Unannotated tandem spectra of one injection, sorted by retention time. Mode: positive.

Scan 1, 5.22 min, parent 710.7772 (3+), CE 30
{"m_z": [184.0739,202.1080,216.1226,284.1872,285.1832,298.2015,325.7212,391.7445,432.7845,485.2856,533.3359,533.8381,544.6794,639.0696,639.4030,639.7385,710.7784,768.4668,916.5553,917.0722,982.5803,983.5857], "rel_int": [37,37,100,20,19,21,17,24,26,26,20,20,21,35,22,23,98,22,21,18,21,17]}

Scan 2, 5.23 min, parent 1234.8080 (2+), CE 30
{"m_z": [184.1696,202.1077,285.1823,302.1970,367.2606,385.2684,467.3489,485.2864,650.4511,668.4466,669.4489,760.0038,901.5873,942.6280,1043.1786,1084.2157,1234.8131,1434.9484,2001.2828,2003.2874,2285.4336,2286.4338], "rel_int": [19,6,9,5,4,13,7,5,4,5,4,4,5,5,4,7,100,4,5,4,6,5]}

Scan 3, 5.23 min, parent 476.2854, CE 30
{"m_z": [59.0603,72.1037,88.1122,101.0590,102.1276,169.0857,256.2413], "rel_int": [97,45,100,46,79,56,55]}

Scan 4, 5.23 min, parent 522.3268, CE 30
{"m_z": [88.1119,111.0802,144.0732,201.1508,369.3416], "rel_int": [100,63,55,55,63]}

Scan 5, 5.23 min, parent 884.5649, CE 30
{"m_z": [144.0540,171.2106,184.0524,184.0730,224.9575,465.2788], "rel_int": [3,3,5,100,3,3]}

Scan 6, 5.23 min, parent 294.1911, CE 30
{"m_z": [61.4923,62.4510,99.0576,214.4246,228.3016], "rel_int": [78,100,73,81,87]}

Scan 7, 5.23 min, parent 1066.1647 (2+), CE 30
{"m_z": [166.1591,202.1074,216.1232,217.1267,284.1862,285.1829,298.2007,367.2544,499.3049,533.8375,568.3652,581.3826,675.4144,782.4784,958.6036,959.1087,1066.1630,1266.7618,1267.7767,1549.9458,1550.9557,1833.1096], "rel_int": [25,33,97,12,14,20,32,10,27,11,14,18,11,10,21,17,100,10,10,15,10,10]}

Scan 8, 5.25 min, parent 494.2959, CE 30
{"m_z": [59.0602,102.1276,123.1164,157.0426], "rel_int": [69,100,60,56]}

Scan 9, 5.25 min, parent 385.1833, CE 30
{"m_z": [59.0604,88.1117,97.0645,123.0415,162.9491,162.9669,216.2184,259.3262], "rel_int": [39,100,83,42,35,38,40,44]}

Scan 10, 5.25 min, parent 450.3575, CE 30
{"m_z": [59.0603,60.0807,88.1122], "rel_int": [81,100,96]}

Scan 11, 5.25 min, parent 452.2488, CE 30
{"m_z": [88.1118,93.9003,128.0708,133.0861,304.8915], "rel_int": [100,56,70,99,64]}

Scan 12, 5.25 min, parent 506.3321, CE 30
{"m_z": [88.1119,99.0443,424.9944,481.3619], "rel_int": [100,31,29,35]}

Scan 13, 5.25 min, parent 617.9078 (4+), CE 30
{"m_z": [181.7256,202.1078,219.2424,284.6853,334.7277,375.7700,476.3183,476.8154,485.2881,506.6670,617.9087,709.9667,717.9604,762.8176,860.0475,868.5497,926.3826,2136.2917], "rel_int": [8,15,7,14,21,10,10,14,16,19,100,9,19,12,12,13,8,9]}

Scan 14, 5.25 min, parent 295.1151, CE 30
{"m_z": [55.9820,63.8053,88.4794,295.1171], "rel_int": [21,23,22,100]}

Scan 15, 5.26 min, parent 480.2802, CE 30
{"m_z": [88.1118,142.4570,226.1386,441.7962], "rel_int": [100,16,18,19]}

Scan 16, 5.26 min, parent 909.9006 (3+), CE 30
{"m_z": [202.1077,216.1240,349.9236,838.1881,909.8984,2383.2852], "rel_int": [39,52,17,20,100,22]}

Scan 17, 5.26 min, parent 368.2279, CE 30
{"m_z": [128.9409,216.1962,216.7461], "rel_int": [89,97,100]}

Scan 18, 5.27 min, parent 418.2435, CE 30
{"m_z": [74.0962,88.1119,132.1022,133.1050,350.8087], "rel_int": [42,100,52,45,34]}

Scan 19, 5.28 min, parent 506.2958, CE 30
{"m_z": [88.1119,97.0643,139.8465,238.9202], "rel_int": [100,47,25,27]}

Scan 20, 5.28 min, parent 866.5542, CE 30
{"m_z": [184.0519,184.0731,683.4771,866.5549], "rel_int": [4,100,3,6]}

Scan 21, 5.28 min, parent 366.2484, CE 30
{"m_z": [102.1112,122.0343,130.9361,179.0450,183.8594,190.0213,194.9532,259.8838], "rel_int": [81,81,83,88,84,100,87,79]}

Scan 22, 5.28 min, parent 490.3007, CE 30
{"m_z": [88.1121,100.1121,113.0592,172.7971,464.0657], "rel_int": [100,62,28,30,27]}

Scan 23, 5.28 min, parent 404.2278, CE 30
{"m_z": [59.0606,84.9143,88.1120,142.0363], "rel_int": [23,19,100,20]}

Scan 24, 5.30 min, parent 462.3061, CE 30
{"m_z": [59.0601,62.9431,88.1122,97.0651,99.0438,102.1274,142.9640,183.8724,348.2036], "rel_int": [34,27,100,41,47,38,30,28,29]}

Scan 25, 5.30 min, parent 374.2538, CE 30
{"m_z": [73.0078,80.0689,88.1119,106.0624,113.0598,234.1523], "rel_int": [31,39,100,35,62,34]}

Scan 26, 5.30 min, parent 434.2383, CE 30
{"m_z": [59.0602,67.0486,88.1119,97.0647,105.9782,207.9172,326.1414], "rel_int": [46,30,100,44,35,37,37]}

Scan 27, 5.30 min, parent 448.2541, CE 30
{"m_z": [59.0602,88.1118,115.0746,191.9944], "rel_int": [20,100,21,17]}

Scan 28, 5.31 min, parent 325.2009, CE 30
{"m_z": [55.9791,101.2767,123.0805,124.8041,131.6796,151.7399,290.4835], "rel_int": [67,59,100,55,68,57,58]}

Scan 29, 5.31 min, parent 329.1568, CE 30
{"m_z": [57.2121,59.0604,101.6434,255.1219,329.1568], "rel_int": [74,76,75,77,100]}

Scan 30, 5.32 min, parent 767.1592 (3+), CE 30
{"m_z": [166.1589,184.0731,184.1698,202.1080,216.1235,284.1864,285.1849,367.2590,385.2711,476.3200,485.2852,533.8348,618.4084,674.9182,695.4546,695.7810,696.1241,733.8061,767.1576,983.6018,1001.6496,1151.7235], "rel_int": [9,74,14,20,39,13,16,9,9,15,13,11,10,9,14,8,11,9,100,9,10,11]}

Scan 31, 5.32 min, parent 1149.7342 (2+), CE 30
{"m_z": [166.1589,184.1695,202.1073,216.1232,284.1819,285.1807,298.2017,367.2585,385.2690,499.3004,581.3793,668.4501,768.4642,782.4759,801.0363,858.0457,901.0790,942.6205,1149.7400,1151.2345,1719.0474,2116.2375], "rel_int": [22,45,20,57,11,23,10,18,13,15,10,10,12,8,11,9,8,11,100,19,9,8]}

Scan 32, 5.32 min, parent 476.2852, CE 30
{"m_z": [88.1120,105.0141,200.0054,297.0641], "rel_int": [100,62,62,68]}

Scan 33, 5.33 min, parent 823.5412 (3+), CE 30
{"m_z": [184.0733,184.1700,185.0768,202.1078,284.1872,285.1806,302.1954,375.7658,476.3186,485.2834,517.3569,517.8556,617.9073,722.8182,723.1454,723.4797,790.1838,823.5422,868.5571,1151.7444,1152.7245,2175.5999], "rel_int": [88,21,11,12,7,8,7,7,16,6,9,6,9,8,10,10,11,100,9,12,9,6]}

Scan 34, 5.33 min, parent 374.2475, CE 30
{"m_z": [59.0605,88.1120,111.0813,113.0596,123.0802,308.9062,349.1658,374.2494], "rel_int": [15,34,12,12,13,11,14,100]}

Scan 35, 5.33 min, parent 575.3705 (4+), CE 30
{"m_z": [216.1241,335.2266,346.1766,348.8693,426.2732,522.0953,598.7986,640.8672,668.4251,1388.3867,2260.3423], "rel_int": [84,100,58,63,88,86,72,78,82,74,85]}

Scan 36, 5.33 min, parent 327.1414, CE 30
{"m_z": [59.0468,85.0794,87.8269,110.2082,135.0779,171.4874], "rel_int": [80,70,78,92,100,87]}

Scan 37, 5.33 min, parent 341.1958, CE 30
{"m_z": [101.7263,104.6369,123.0801,204.5828,209.0773], "rel_int": [77,77,93,79,100]}

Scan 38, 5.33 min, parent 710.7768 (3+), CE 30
{"m_z": [184.0731,202.1075,216.1227,285.1794,391.7423,426.2742,432.7820,485.2878,499.3067,533.3334,533.8320,572.3781,639.0725,639.4183,639.7247,710.7740,714.3128,916.5783,917.0627,917.5648,982.5792,1285.4702], "rel_int": [18,17,100,13,18,16,22,16,14,30,13,13,14,12,15,52,10,10,18,13,16,12]}

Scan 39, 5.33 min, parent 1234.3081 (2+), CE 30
{"m_z": [169.8793,184.1690,202.1084,262.8801,285.1824,385.2775,467.3492,481.9907,485.2847,759.9984,776.8205,1084.2191,1234.2960,2002.2783], "rel_int": [11,70,28,12,17,21,15,12,14,18,14,23,100,16]}

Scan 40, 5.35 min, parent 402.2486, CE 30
{"m_z": [88.1120,102.1276,118.9858,171.0783], "rel_int": [100,45,27,25]}

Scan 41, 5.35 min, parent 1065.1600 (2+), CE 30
{"m_z": [166.1593,202.1065,216.1228,284.6835,285.1827,298.2023,485.2883,499.3038,533.3332,568.3630,581.3806,674.9283,675.4261,768.4670,858.0500,958.6058,1065.1753,1066.6649,1548.9301,1549.9456,1832.1329,1833.1177], "rel_int": [25,28,100,11,22,33,12,18,15,13,15,20,11,11,12,17,43,21,11,12,12,13]}

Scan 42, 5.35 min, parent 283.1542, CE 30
{"m_z": [78.9235,118.1559,123.0799,172.1935,283.1525], "rel_int": [75,78,96,78,100]}

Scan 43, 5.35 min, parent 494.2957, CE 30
{"m_z": [59.0603,102.1277,161.8763,220.8073], "rel_int": [75,100,48,55]}

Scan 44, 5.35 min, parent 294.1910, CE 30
{"m_z": [59.3162,70.6129,78.3702], "rel_int": [100,97,98]}

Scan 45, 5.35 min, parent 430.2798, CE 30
{"m_z": [57.4792,88.1120,105.5555,182.7738,205.5334,289.1277], "rel_int": [25,100,25,37,23,25]}

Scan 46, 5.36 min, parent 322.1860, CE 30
{"m_z": [55.6084,64.6513,94.6235], "rel_int": [100,97,91]}

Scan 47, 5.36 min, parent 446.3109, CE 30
{"m_z": [88.1118,109.9043,128.1327,316.7713], "rel_int": [100,18,19,20]}

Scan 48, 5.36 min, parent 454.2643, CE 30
{"m_z": [67.7327,77.0042,88.1122,146.3816,215.8480], "rel_int": [80,77,100,69,72]}

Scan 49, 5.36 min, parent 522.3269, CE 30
{"m_z": [88.1124,91.9534,97.0649,159.0191,169.1879,288.3256], "rel_int": [100,65,81,55,58,59]}

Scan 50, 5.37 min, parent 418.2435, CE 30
{"m_z": [74.0964,88.1121,97.0649,102.1275,131.1134], "rel_int": [82,100,51,43,42]}

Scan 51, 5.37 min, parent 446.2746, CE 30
{"m_z": [59.0602,88.1120,143.8761,221.2317], "rel_int": [46,100,36,36]}

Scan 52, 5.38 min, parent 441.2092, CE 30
{"m_z": [68.5502,130.4121,208.3424], "rel_int": [100,88,92]}

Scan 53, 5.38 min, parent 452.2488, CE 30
{"m_z": [75.0025,89.0594,114.1521,133.0855,230.0873,239.1485], "rel_int": [73,94,75,100,71,98]}

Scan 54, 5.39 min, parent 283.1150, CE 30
{"m_z": [73.8865,97.0129,167.9531,225.2676,283.1152], "rel_int": [66,68,62,62,100]}

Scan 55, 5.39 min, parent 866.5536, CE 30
{"m_z": [184.0732,185.0766,318.0618,595.1093], "rel_int": [100,14,5,5]}

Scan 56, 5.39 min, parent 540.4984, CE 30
{"m_z": [88.1123,89.0598,133.0859,377.8389,440.4109,517.6167,540.5023], "rel_int": [44,77,100,44,49,43,100]}

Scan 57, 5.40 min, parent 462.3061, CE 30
{"m_z": [59.0606,88.1123,102.1277,113.0600], "rel_int": [71,100,72,50]}

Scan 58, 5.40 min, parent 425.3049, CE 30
{"m_z": [51.3696,57.6547,64.7234,155.6103,174.4906,227.2255,425.3057], "rel_int": [49,52,63,54,65,62,100]}

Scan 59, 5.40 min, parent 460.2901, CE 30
{"m_z": [74.0965,88.1120,91.9518,102.1271,119.0855,158.1335,284.6869], "rel_int": [36,71,32,59,100,35,36]}

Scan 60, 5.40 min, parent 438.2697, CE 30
{"m_z": [133.0865,239.1496,266.1256,295.1446], "rel_int": [83,100,60,53]}

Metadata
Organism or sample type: Caenorhabditis elegans
Acquired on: Thermo Orbitrap ID-X Tribrid
Time: day 1 adult
Method: positive mode lipidomics, C18
Genotype: osm-8(dr170) mutant
Medium: NGM plates with OP50, 51 mM NaCl
Material: whole worms (day 1 adults)
Sample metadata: sample source: C.Elegans tissue
Data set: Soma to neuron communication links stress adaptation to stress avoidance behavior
